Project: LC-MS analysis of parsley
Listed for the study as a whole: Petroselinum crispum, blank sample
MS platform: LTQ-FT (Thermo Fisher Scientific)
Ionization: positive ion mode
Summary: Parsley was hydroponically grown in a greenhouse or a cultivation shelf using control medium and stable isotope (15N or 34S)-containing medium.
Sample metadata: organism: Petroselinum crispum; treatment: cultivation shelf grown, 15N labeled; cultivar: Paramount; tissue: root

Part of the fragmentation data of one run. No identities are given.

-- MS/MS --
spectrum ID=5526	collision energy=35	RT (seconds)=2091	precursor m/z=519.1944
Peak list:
475.326[100]
445.291[49]
313.206[20]
295.150[19]
457.335[14]
357.213[8]
474.541[8]
389.243[7]
473.082[6]
277.051[6]
321.105[5]
501.167[5]

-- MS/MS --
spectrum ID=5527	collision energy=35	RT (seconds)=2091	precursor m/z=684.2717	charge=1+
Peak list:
666.828[100]
342.950[46]
504.580[17]
667.681[15]
324.995[14]
635.435[12]
590.172[11]
623.853[10]
510.382[9]
555.380[9]
569.653[8]
450.908[8]
341.244[8]
421.028[7]
343.923[7]
662.842[7]
566.290[7]
195.184[6]
553.464[6]
385.040[6]
477.231[6]
666.130[5]

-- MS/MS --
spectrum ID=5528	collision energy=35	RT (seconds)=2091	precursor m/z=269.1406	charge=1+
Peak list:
251.163[100]

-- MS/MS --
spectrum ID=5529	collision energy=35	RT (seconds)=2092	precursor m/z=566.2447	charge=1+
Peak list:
531.152[100]
548.279[76]
381.757[73]
547.232[70]
492.057[52]
399.100[46]
530.246[43]
481.251[30]
237.042[29]
385.459[26]
498.489[25]
554.956[25]
416.970[25]
402.824[25]
449.226[22]
479.502[21]
404.166[21]
470.441[20]
545.473[19]
485.704[19]
433.177[18]
475.163[18]

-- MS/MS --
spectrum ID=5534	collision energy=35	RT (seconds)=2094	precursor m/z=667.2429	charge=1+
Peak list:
516.864[100]
649.254[56]
566.468[43]
491.197[33]
623.561[30]
507.899[29]
634.467[27]
482.724[23]
505.389[22]
648.390[18]
631.331[18]
655.022[17]
643.440[16]
388.664[15]
445.224[13]
551.017[13]
642.286[13]
342.653[12]
633.425[12]
529.014[11]
590.577[11]
537.203[11]

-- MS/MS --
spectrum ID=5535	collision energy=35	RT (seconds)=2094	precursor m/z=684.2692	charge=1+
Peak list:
343.135[100]
666.447[76]
667.081[71]
665.128[46]
521.055[23]
342.246[22]
503.906[21]
504.754[20]
500.989[18]
668.127[18]
507.359[17]
629.341[17]
635.520[16]
670.075[15]
544.255[11]
429.013[10]
497.062[9]
413.434[9]
391.204[9]
358.406[9]
337.335[8]
634.750[8]

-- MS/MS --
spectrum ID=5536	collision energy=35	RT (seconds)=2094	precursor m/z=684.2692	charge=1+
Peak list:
666.852[100]
342.775[56]
504.852[23]
486.927[8]
341.994[6]
665.872[6]
623.300[4]
669.576[4]

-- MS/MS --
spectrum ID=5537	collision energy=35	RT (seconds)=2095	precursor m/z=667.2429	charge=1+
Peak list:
567.620[100]
634.570[69]
566.998[40]
635.339[37]
517.679[34]
516.778[23]
568.538[20]
628.298[20]
649.599[12]
622.886[8]
574.675[8]
605.066[8]
598.843[7]
600.693[7]
650.662[7]
628.963[6]
547.587[6]
559.151[6]
592.380[6]
476.481[6]
658.274[5]
532.201[5]

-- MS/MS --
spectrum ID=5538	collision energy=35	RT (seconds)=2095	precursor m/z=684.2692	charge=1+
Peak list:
667.545[100]
666.750[64]
674.571[60]
504.472[42]
343.158[34]
668.606[29]
590.917[27]
284.278[22]
505.221[20]
666.002[19]
342.226[16]
638.515[15]
555.339[15]
677.389[14]
540.261[13]
644.676[13]
547.115[13]
523.222[13]
661.091[12]
325.283[12]
524.458[11]
602.785[11]

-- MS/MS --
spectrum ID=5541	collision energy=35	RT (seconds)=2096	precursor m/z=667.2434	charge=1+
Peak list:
567.215[100]
516.927[62]
634.262[50]
628.205[40]
649.386[39]
603.778[34]
551.330[29]
586.478[25]
657.552[25]
583.338[24]
614.761[24]
648.392[23]
492.348[22]
616.337[22]
626.487[21]
537.329[19]
487.277[17]
530.411[17]
546.102[17]
550.651[16]
343.357[16]
517.691[15]

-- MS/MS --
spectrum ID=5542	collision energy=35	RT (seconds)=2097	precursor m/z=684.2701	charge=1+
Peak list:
667.079[100]
342.763[77]
666.305[39]
504.411[28]
485.496[7]
505.168[7]
324.914[7]
669.734[6]

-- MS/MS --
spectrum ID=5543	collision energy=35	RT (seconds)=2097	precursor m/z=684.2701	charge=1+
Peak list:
666.738[100]
343.100[22]
569.491[18]
668.793[15]
665.548[15]
494.548[11]
547.357[11]
504.298[10]
554.518[9]
304.380[8]
603.142[8]
638.482[8]
486.870[6]
560.528[6]
393.345[6]
231.101[6]
375.036[5]
599.468[5]
566.174[5]
484.381[4]
521.415[4]

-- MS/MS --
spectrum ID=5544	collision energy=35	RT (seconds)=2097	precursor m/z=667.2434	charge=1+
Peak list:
567.210[100]
634.597[100]
517.337[44]
508.318[24]
650.435[18]
649.343[18]
568.078[15]
584.624[14]
604.227[13]
628.868[11]
659.056[11]
441.490[11]
520.180[10]
403.195[8]
607.936[8]
547.719[7]
565.007[7]
631.112[7]
626.437[6]
443.217[6]
508.977[5]
519.275[5]

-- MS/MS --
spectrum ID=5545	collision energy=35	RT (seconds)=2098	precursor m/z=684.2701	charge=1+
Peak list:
666.863[100]
668.097[100]
666.126[42]
504.733[41]
667.484[40]
638.013[37]
343.211[32]
284.159[25]
663.886[19]
621.625[17]
485.345[14]
561.161[13]
669.020[13]
585.633[10]
595.646[9]
605.325[8]
507.359[8]
515.146[8]
586.519[8]
650.351[8]
523.539[8]
325.002[8]

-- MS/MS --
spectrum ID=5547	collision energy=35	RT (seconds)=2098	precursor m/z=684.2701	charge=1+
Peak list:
666.763[100]
504.589[37]
342.264[37]
342.984[36]
665.301[36]
502.973[28]
592.214[23]
617.083[14]
669.168[14]
314.939[12]
527.077[10]
569.796[10]
553.212[9]
522.063[9]
324.701[7]
636.043[7]
325.392[7]
521.149[7]
652.498[7]
519.595[6]
551.424[6]
449.691[6]

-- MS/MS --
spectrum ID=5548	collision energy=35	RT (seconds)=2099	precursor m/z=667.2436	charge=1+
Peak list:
566.959[100]
635.205[90]
634.385[74]
567.900[55]
517.468[50]
628.692[32]
649.311[29]
478.282[16]
403.345[16]
629.358[13]
441.289[12]
404.344[11]
343.036[10]
544.070[10]
518.507[10]
344.303[8]
558.395[8]
594.541[8]
389.458[8]
623.554[6]
640.606[6]
538.540[6]

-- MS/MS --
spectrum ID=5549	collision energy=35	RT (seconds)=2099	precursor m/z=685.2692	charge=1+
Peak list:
666.964[100]
342.766[31]
284.189[25]
667.812[22]
485.313[21]
638.196[17]
504.544[12]
343.747[12]
550.275[10]
668.613[9]
583.120[9]
604.393[9]
487.218[9]
613.350[9]
543.391[7]
524.588[5]
641.468[5]
505.349[5]
433.990[5]
599.563[5]
560.486[5]
467.470[5]

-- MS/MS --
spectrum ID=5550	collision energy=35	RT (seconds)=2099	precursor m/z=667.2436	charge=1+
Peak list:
567.483[100]
518.007[48]
561.283[33]
635.257[28]
613.959[28]
651.212[25]
547.313[22]
593.182[19]
600.694[17]
565.714[15]
568.434[15]
651.930[14]
489.410[14]
395.352[13]
650.458[12]
639.206[12]
607.229[11]
623.462[10]
441.026[10]
253.048[9]
579.312[9]
630.029[9]

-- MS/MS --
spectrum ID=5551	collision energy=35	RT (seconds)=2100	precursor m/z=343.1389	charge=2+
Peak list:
325.220[100]
324.504[95]
162.882[52]
139.056[35]
314.402[31]
181.004[16]
315.477[12]
243.168[10]
239.171[8]
307.216[7]
117.132[7]
297.087[7]
326.146[4]
254.904[4]
223.000[4]

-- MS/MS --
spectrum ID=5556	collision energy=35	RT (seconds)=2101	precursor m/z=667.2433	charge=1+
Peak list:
635.182[100]
651.306[97]
625.598[50]
588.830[46]
493.415[46]
517.483[46]
477.262[32]
472.236[26]
633.662[24]
567.434[24]
381.294[23]
413.738[23]
539.590[22]
421.078[21]
571.705[21]
507.551[19]
536.510[18]
579.418[18]
583.407[18]
516.187[18]
537.221[17]
404.481[17]

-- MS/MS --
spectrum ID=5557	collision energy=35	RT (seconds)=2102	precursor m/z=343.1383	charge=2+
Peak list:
325.171[100]
324.398[72]
162.899[42]
314.474[36]
139.104[27]
180.996[20]
315.439[12]
117.054[10]
163.857[7]
307.270[6]
333.983[6]
297.003[5]

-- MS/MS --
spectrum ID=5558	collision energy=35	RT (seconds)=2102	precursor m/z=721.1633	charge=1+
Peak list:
559.207[100]
379.133[27]
396.966[17]
277.079[14]
541.263[10]
439.171[5]
235.093[4]
557.919[4]
348.927[4]

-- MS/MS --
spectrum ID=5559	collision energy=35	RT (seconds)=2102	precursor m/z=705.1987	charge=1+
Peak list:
543.267[100]
261.074[32]
381.135[13]
687.455[10]
525.118[8]
423.176[6]
662.466[5]
690.895[5]
671.681[5]
668.009[5]
333.333[5]
669.304[5]
363.111[4]
535.005[4]

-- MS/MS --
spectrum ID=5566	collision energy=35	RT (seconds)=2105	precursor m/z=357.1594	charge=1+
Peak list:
269.055[100]
251.134[25]
339.281[6]

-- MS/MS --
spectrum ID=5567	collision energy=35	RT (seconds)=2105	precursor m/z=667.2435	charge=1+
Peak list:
651.310[100]
358.796[48]
519.510[46]
650.403[42]
567.929[41]
376.898[39]
508.480[37]
538.578[35]
385.432[34]
518.504[32]
547.391[28]
467.339[26]
265.040[26]
401.321[26]
343.706[25]
587.208[24]
614.542[24]
273.237[23]
248.017[22]
255.247[21]
374.988[19]
541.919[19]

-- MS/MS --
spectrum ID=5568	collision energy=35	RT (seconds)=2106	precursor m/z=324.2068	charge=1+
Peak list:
268.187[100]

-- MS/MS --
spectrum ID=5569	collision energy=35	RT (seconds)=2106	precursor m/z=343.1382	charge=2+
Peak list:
325.139[100]
324.290[82]
314.385[62]
139.055[54]
163.071[44]
181.091[28]
325.810[14]
334.207[14]
180.471[13]
315.470[12]
297.236[10]
153.163[6]
223.052[6]
125.048[5]
116.927[5]
337.020[4]
257.454[4]
162.367[4]

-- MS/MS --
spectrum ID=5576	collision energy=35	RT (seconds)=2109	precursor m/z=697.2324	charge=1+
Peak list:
679.539[100]
661.269[91]
516.903[67]
678.325[60]
623.642[48]
665.972[45]
632.480[43]
475.374[41]
668.505[38]
499.048[37]
604.537[36]
567.405[34]
592.207[34]
322.240[33]
505.437[32]
675.693[31]
572.875[30]
565.722[28]
546.373[28]
626.298[28]
660.635[25]
594.453[24]

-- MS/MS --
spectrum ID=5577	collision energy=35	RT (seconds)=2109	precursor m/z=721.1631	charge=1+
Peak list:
559.142[100]
379.140[28]
397.160[16]
541.220[16]
276.927[13]
439.239[4]

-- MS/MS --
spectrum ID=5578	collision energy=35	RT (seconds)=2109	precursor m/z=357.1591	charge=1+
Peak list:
269.056[100]
251.191[27]
339.261[9]

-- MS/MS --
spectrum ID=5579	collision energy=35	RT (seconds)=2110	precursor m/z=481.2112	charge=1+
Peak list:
351.283[100]
180.979[45]
311.119[31]
405.304[19]
463.348[19]
163.051[12]
333.274[11]
350.285[8]
462.317[6]
171.046[6]

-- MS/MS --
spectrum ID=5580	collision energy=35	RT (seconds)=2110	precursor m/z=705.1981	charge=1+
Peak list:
543.352[100]
261.090[26]
381.232[18]
423.131[15]
687.383[10]
690.043[8]
405.087[6]
278.846[6]
201.015[5]

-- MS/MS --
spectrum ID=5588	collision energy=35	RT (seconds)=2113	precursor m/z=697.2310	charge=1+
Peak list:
638.980[100]
679.303[84]
301.176[70]
517.063[59]
643.591[58]
567.252[57]
454.236[53]
485.010[52]
521.468[41]
336.826[40]
688.102[38]
481.474[35]
653.436[35]
474.244[33]
651.117[33]
677.720[30]
621.520[30]
665.388[30]
599.285[27]
309.270[26]
550.202[25]
661.147[25]

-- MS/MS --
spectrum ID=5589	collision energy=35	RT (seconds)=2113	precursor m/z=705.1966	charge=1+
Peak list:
543.353[100]
260.961[35]
687.457[23]
423.192[21]
381.065[17]
525.402[8]
373.135[5]
573.478[5]
201.148[4]

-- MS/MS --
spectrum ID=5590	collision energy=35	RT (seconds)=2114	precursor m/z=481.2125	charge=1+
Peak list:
351.197[100]
181.044[39]
311.105[34]
463.252[28]
405.253[20]
162.982[13]
333.198[12]
462.394[8]
171.047[6]
349.314[4]

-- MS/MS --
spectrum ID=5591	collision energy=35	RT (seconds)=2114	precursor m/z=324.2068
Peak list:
268.179[100]

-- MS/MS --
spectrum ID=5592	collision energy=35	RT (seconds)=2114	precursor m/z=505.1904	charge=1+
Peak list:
468.399[100]
486.491[95]
469.404[28]
487.452[24]
311.213[8]
425.323[7]
447.326[6]
459.161[5]
373.393[4]

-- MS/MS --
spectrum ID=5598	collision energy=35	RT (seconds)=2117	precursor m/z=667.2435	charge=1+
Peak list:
649.272[100]
648.329[46]
510.488[32]
443.087[29]
385.284[28]
519.411[27]
656.113[23]
530.348[19]
485.151[19]
269.064[19]
635.837[18]
573.452[18]
329.187[17]
357.244[16]
349.302[14]
527.281[14]
504.182[14]
533.315[13]
591.379[13]
599.335[13]
511.216[12]
473.194[11]

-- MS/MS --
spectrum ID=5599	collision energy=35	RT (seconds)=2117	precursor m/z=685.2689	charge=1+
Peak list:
666.827[100]
343.062[50]
525.247[31]
504.708[23]
324.898[21]
666.198[18]
667.644[12]
342.245[8]
486.788[8]
505.327[8]
622.668[7]
604.452[7]
655.230[7]
674.199[6]
202.253[5]
341.037[4]
640.263[4]

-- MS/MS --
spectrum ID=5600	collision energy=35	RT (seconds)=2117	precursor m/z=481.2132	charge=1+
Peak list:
351.307[100]
181.054[46]
311.164[35]
463.333[25]
333.115[20]
405.336[16]
163.015[15]
350.420[14]
462.257[6]
171.106[6]
203.131[5]

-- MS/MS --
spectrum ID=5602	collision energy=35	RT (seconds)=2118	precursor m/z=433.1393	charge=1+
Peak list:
301.206[100]
300.233[15]
287.237[7]
155.063[4]
415.267[4]

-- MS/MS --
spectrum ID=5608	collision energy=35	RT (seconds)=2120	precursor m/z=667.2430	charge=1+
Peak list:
505.285[100]
621.392[82]
623.141[75]
649.173[72]
592.353[64]
577.730[57]
537.331[52]
418.333[38]
370.201[34]
511.586[32]
536.401[32]
626.026[27]
591.253[26]
313.185[23]
363.420[23]
654.825[22]
648.278[22]
576.269[22]
442.228[22]
347.376[22]
496.321[21]
450.445[21]

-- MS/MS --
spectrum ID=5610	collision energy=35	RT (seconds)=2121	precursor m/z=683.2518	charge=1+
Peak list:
664.652[100]
340.863[98]
665.454[48]
502.226[31]
502.971[31]
521.398[17]
663.587[16]
550.543[15]
566.810[14]
666.740[12]
487.031[11]
535.374[11]
674.358[9]
617.761[9]
615.313[8]
610.400[7]
342.036[7]
649.926[6]
670.246[6]
486.425[6]
449.310[6]
626.809[5]

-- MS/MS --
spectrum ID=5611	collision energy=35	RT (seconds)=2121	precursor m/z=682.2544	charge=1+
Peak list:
340.881[100]
664.261[61]
637.481[52]
663.321[48]
502.736[47]
664.981[42]
583.418[37]
605.582[30]
661.003[30]
515.698[23]
519.386[19]
533.258[19]
551.989[18]
506.159[18]
593.317[16]
455.345[14]
546.403[12]
351.156[12]
651.129[11]
635.524[10]
613.581[10]
325.238[9]

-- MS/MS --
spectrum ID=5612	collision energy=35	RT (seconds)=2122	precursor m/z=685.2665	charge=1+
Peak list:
525.272[100]
667.309[52]
342.739[32]
666.268[19]
504.586[15]
343.805[15]
369.106[12]
522.607[12]
619.496[11]
523.603[10]
345.205[10]
604.392[9]
380.932[9]
641.262[8]
658.026[8]
370.448[8]
555.092[7]
527.380[7]
442.696[7]
379.202[6]
325.110[6]
567.375[6]

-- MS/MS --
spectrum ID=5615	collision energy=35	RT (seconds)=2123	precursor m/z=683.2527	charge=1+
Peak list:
340.772[100]
664.428[69]
665.216[50]
502.355[42]
486.969[24]
666.085[22]
324.998[19]
521.249[18]
553.110[12]
618.544[11]
454.156[11]
341.803[11]
507.428[9]
638.525[9]
653.074[9]
431.294[8]
202.967[8]
670.846[7]
570.603[7]
322.782[7]
463.069[7]
505.271[6]

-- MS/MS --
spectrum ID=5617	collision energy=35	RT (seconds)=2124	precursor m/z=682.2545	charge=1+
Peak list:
663.896[100]
340.797[83]
664.723[75]
637.504[30]
325.107[24]
583.374[21]
334.952[16]
502.513[16]
520.434[15]
584.721[13]
503.198[13]
566.082[13]
617.485[13]
606.601[12]
600.900[11]
433.270[11]
430.703[10]
518.694[10]
609.769[10]
550.902[10]
645.499[9]
638.493[9]

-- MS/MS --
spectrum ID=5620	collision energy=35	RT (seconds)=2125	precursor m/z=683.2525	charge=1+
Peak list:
664.757[100]
341.002[67]
665.584[39]
502.273[34]
340.284[26]
324.990[26]
502.986[24]
251.180[20]
521.367[17]
342.051[16]
487.111[15]
565.315[10]
507.528[10]
621.546[9]
347.136[9]
477.413[8]
349.117[7]
564.110[7]
365.216[7]
553.354[7]
649.059[7]
617.638[7]

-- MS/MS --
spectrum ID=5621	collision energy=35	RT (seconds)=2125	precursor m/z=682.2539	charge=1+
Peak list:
341.041[100]
665.013[59]
583.285[37]
663.936[31]
637.434[30]
616.897[24]
662.931[17]
572.927[17]
325.030[16]
502.776[15]
515.272[12]
390.373[12]
627.337[11]
348.881[11]
519.215[10]
307.363[10]
575.311[10]
544.455[9]
600.818[9]
551.408[9]
487.081[9]
493.383[9]

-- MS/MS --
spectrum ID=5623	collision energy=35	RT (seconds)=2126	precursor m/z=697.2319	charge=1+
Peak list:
679.644[100]
617.074[72]
451.120[70]
678.897[46]
454.970[36]
521.005[35]
661.362[32]
503.358[30]
485.224[29]
653.459[27]
651.180[26]
359.112[22]
567.190[21]
599.688[21]
534.682[21]
383.205[21]
381.321[21]
635.438[20]
547.068[20]
550.942[19]
541.078[19]
564.310[18]

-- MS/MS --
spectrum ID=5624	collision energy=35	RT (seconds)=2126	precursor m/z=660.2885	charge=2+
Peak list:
451.367[100]
869.478[56]
827.608[28]
564.648[25]
508.220[24]
450.422[22]
868.631[22]
870.398[14]
452.451[13]
565.590[12]
826.733[12]
697.536[10]
573.312[9]
828.553[9]
651.425[8]
567.472[7]
677.389[7]
351.323[7]
695.532[7]
563.758[6]
622.772[5]
1015.669[5]

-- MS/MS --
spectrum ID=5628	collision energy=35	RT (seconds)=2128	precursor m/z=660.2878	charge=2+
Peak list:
451.364[100]
869.496[69]
827.636[31]
508.192[28]
450.538[27]
565.220[21]
870.574[18]
868.559[16]
651.236[13]
564.460[12]
697.446[11]
452.468[10]
573.550[10]
567.403[9]
828.606[8]
851.465[7]
826.721[7]
623.007[7]
695.481[6]
622.164[6]
508.934[5]
351.260[5]

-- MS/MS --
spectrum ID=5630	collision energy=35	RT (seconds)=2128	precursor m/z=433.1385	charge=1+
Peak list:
301.156[100]
300.241[13]
287.166[6]
154.958[5]

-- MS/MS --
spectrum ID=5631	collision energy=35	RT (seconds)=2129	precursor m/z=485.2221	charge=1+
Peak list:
467.420[100]
466.761[29]
320.842[9]
146.909[8]
339.032[7]
323.163[5]

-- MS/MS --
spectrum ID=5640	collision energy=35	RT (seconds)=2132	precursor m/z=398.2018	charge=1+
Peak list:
295.025[100]
258.837[41]
219.106[37]
380.429[19]
312.951[13]
182.906[10]
201.211[8]
353.244[7]
231.106[6]
389.399[6]
114.872[5]
248.786[5]
266.121[5]
361.263[4]
333.075[4]

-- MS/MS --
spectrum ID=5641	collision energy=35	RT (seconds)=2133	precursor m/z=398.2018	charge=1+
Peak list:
237.076[100]
163.108[67]
294.908[39]
219.121[20]
130.968[19]
201.186[18]
258.902[15]
381.296[14]
296.017[5]
160.998[4]

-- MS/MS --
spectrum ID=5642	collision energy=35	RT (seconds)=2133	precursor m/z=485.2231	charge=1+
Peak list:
467.381[100]
466.698[15]
338.916[14]
321.007[13]
146.887[12]
335.331[7]
305.086[6]
308.913[5]
439.517[5]
355.313[4]
363.411[4]
441.389[4]

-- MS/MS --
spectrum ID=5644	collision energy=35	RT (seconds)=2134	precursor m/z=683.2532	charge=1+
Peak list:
665.770[100]
647.185[70]
664.929[54]
521.360[48]
502.848[42]
341.718[39]
666.597[32]
252.079[27]
504.007[27]
251.237[25]
500.462[21]
669.374[19]
554.176[19]
583.934[18]
429.102[18]
663.777[17]
325.754[17]
628.594[17]
487.971[17]
607.623[17]
653.469[17]
496.587[16]

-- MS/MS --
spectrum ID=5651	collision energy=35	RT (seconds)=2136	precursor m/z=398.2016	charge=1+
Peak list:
295.137[100]
219.089[44]
258.808[39]
201.023[27]
379.329[21]
380.280[19]
183.130[11]
353.101[10]
381.154[8]
362.733[8]
162.906[6]
165.030[5]
335.296[5]
189.132[4]
152.885[4]
144.945[4]

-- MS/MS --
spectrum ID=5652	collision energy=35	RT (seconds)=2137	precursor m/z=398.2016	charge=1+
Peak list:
237.145[100]
163.011[81]
294.915[73]
219.072[48]
381.189[23]
131.036[21]
201.083[20]
258.963[20]
312.806[12]
362.742[7]
183.076[6]
115.021[6]
161.051[5]
258.215[5]
363.437[5]
296.044[5]
205.098[5]
153.021[4]

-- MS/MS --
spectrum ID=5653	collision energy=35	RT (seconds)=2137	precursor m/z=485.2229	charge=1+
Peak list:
467.285[100]
320.812[26]
146.979[25]
466.483[23]
439.406[22]
338.782[20]
322.967[15]
305.166[13]
420.754[13]
395.266[13]
267.061[11]
335.223[10]
163.003[8]
419.319[8]
423.410[7]
355.134[7]
449.444[6]
353.148[5]
145.169[5]
321.720[5]
309.281[5]
462.199[5]

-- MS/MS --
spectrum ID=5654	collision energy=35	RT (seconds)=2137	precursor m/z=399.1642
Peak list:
237.161[100]
163.015[75]
294.944[62]
219.024[44]
258.712[26]
381.077[25]
201.052[24]
131.057[22]
312.800[8]
295.898[7]
114.984[5]
161.033[4]
205.157[4]
248.987[4]
167.067[4]

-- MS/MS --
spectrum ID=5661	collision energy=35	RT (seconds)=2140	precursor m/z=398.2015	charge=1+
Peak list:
295.062[100]
219.091[71]
258.817[49]
201.158[27]
294.282[21]
312.875[20]
380.035[18]
362.944[14]
380.931[10]
153.118[8]
162.794[7]
353.124[7]
114.899[6]
265.988[6]
182.943[6]
165.042[6]
